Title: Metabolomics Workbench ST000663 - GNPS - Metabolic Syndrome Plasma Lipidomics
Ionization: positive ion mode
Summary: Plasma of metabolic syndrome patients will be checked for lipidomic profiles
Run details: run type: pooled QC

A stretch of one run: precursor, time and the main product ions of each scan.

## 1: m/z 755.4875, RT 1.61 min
- strong: 496.337 518.319 519.324 755.490
- weak: 86.094 104.107 184.071 330.029 459.244 460.241 478.324 479.337 480.276 480.306 497.341 693.266 701.381 753.053

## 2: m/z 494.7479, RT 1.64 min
- strong: 184.073 313.271 435.179 477.208
- weak: 86.094 183.040 228.998 477.231

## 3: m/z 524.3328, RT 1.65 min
- strong: 184.072
- weak: 86.097 124.996 127.006 166.059 185.075 186.076 341.297 505.355 506.353 522.700

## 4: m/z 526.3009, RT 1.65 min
- strong: 104.104 184.071 185.076 526.304
- weak: 125.001 133.087 186.074 186.085 203.007 214.030 509.231

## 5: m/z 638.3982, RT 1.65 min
- strong: 184.072 638.403
- weak: 104.107 124.997 475.207 478.256 498.339 524.939 534.286 552.256 578.323 578.350 580.362

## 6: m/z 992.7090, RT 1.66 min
- strong: 496.339 497.342
- weak: 184.073 478.327 479.330 599.434 600.441 989.470

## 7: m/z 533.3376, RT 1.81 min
- strong: 504.343 522.350 533.338
- weak: 104.108 146.978 184.073 195.057 305.230 330.039 339.291 355.186 445.275 469.282 474.250 474.268 485.260 485.281 488.297

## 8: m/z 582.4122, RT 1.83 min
- strong: 524.357 552.321
- weak: 104.107 105.114 184.076 185.077 262.088 341.299 504.353 506.351 522.360 523.345 523.366 524.319 582.412

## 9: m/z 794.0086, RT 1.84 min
- strong: 522.353 544.332 794.014
- weak: 104.106 125.001 184.071 184.083 386.063 485.259 504.340 642.311

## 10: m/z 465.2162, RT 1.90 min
- strong: 220.125 235.147 237.168 331.146 465.223
- weak: 119.085 131.084 145.100 167.058 195.118 197.068 211.052 213.058 223.149 223.164 225.068 281.111 313.134

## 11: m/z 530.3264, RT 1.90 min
- strong: 389.305 512.319 530.329
- weak: 57.071 62.061 104.110 133.103 161.025 177.173 191.186 315.268 315.281 358.305 469.266 471.301 512.293

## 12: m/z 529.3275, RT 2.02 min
- strong: 529.327
- weak: 86.098 104.107 162.946 184.070 240.099 327.289 389.181 433.197 445.198 463.208 470.251 473.152 489.220 492.271 492.299 492.344 499.791
